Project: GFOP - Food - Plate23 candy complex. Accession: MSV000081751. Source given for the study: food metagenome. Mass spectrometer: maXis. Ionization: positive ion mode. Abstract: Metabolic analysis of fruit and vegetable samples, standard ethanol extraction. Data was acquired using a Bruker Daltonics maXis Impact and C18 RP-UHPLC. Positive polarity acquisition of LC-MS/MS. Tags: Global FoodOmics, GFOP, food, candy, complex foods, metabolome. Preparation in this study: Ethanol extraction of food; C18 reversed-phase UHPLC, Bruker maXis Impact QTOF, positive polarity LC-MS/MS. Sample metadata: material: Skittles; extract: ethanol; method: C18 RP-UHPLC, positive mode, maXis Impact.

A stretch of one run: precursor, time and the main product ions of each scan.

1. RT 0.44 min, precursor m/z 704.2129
145.0493	11
163.0600	9
185.0423	4
191.0397	3
200.0444	3
203.0529	12
281.0708	12
362.0990	12
365.1058	100
366.1089	10

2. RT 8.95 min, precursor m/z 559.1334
223.0648	5
224.0673	4
225.0470	4
287.0063	5
299.0663	6
301.0583	8
357.0673	9
559.1295	100

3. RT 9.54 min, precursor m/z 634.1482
223.0658	7
287.0065	6
299.0691	7
302.0586	9
357.0677	17
358.0685	9
360.0343	6
372.0989	5
373.0972	8
432.0772	5
634.1506	100

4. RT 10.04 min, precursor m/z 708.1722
184.0757	3
224.0662	3
239.0945	4
287.0087	3
300.0738	3
301.0547	5
302.0619	5
355.0670	5
356.0728	6
357.0721	10
358.0750	6
360.0295	6
365.1042	5
373.0993	7
708.1682	100

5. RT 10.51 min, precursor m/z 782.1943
167.0557	2
184.0738	48
223.0664	5
224.0659	6
225.0586	5
285.0134	3
297.0794	2
299.0620	5
300.0576	7
301.0607	10
302.0574	3
355.0706	11
356.0431	4
356.0719	6
357.0678	16
358.0668	7
359.0300	9
359.0652	4
360.0297	6
361.0275	9
362.0292	4
363.0240	3
371.1061	3
372.0983	4
373.1006	3
374.0984	5
429.0824	3
430.0868	4
431.0850	4
432.0921	2
659.5972	9
660.6102	4
779.5490	2
782.1879	100

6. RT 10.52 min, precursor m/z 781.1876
73.0461	4
149.0443	8
184.0735	17
223.0638	15
224.0647	8
225.0582	8
226.0436	3
227.0390	5
267.0012	5
283.0442	3
285.0116	14
287.0068	3
297.0838	5
299.0646	19
300.0622	13
301.0560	13
302.0616	3
341.0152	4
355.0713	37
356.0724	17
357.0690	25
358.0650	7
359.0310	12
360.0305	10
361.0246	17
371.1047	10
372.1028	8
373.0980	11
374.0954	7
375.0717	4
429.0907	9
430.0902	5
431.0882	10
432.0886	4
659.5980	10
781.1850	100

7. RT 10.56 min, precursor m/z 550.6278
494.0094	5
550.6294	100

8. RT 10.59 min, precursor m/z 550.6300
298.3466	6
550.6289	100

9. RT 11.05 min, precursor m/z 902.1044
200.1204	3
417.2483	2
475.2906	3
649.4052	3
707.4606	3
765.4865	2
823.5452	3
899.1192	2
899.6239	3
900.1270	3
902.0994	100

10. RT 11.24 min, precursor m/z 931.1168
417.2467	3
577.5157	5
591.3600	3
649.4167	3
707.4531	5
765.5099	6
823.5391	6
877.7235	4
928.6467	3
931.1181	100

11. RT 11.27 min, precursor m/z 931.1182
475.2809	5
577.5231	7
603.5281	6
649.4236	6
707.4659	7
931.1193	100

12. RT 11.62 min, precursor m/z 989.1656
591.3771	5
649.4161	4
939.6436	4
989.1594	100

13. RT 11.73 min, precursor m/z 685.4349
685.4359	100

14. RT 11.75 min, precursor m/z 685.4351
683.4324	1
685.4352	100

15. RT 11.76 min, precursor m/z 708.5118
439.2034	11
495.2657	55
496.2678	26
551.3283	90
552.3323	33
553.3306	9
607.3910	100
608.3951	37
609.3987	12
663.4529	93
664.4581	42
665.4604	16
708.5084	4

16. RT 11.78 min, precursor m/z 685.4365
685.4359	100

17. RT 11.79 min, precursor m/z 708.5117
439.2039	12
495.2658	68
496.2695	17
497.2690	4
551.3286	91
552.3311	38
553.3361	5
607.3922	100
608.3959	44
609.3976	10
663.4532	85
664.4586	41
665.4594	11
708.5151	4

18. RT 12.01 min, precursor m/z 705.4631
495.2301	6
495.2670	11
551.3243	19
607.3912	16
663.4634	14
690.4688	10
703.4431	6
705.4615	100

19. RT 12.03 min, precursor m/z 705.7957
423.2672	6
423.7708	4
481.8068	5
495.2661	8
551.3267	17
591.3791	4
607.3941	8
663.4487	8
690.1300	6
690.4631	9
705.7961	100

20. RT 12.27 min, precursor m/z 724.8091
452.2813	7
685.4355	46
686.4376	23
709.4719	7
709.8049	10
710.1371	12
710.4817	6
724.8116	100

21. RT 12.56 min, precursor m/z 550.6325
115.9635	3
550.6297	100

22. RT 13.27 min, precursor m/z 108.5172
57.9368	24
72.9369	29
87.0044	31
88.0032	6
89.9390	9
90.9472	46
96.0101	16
97.0100	17
97.9519	9
99.9478	100
100.9440	15
101.9475	21
106.0155	9
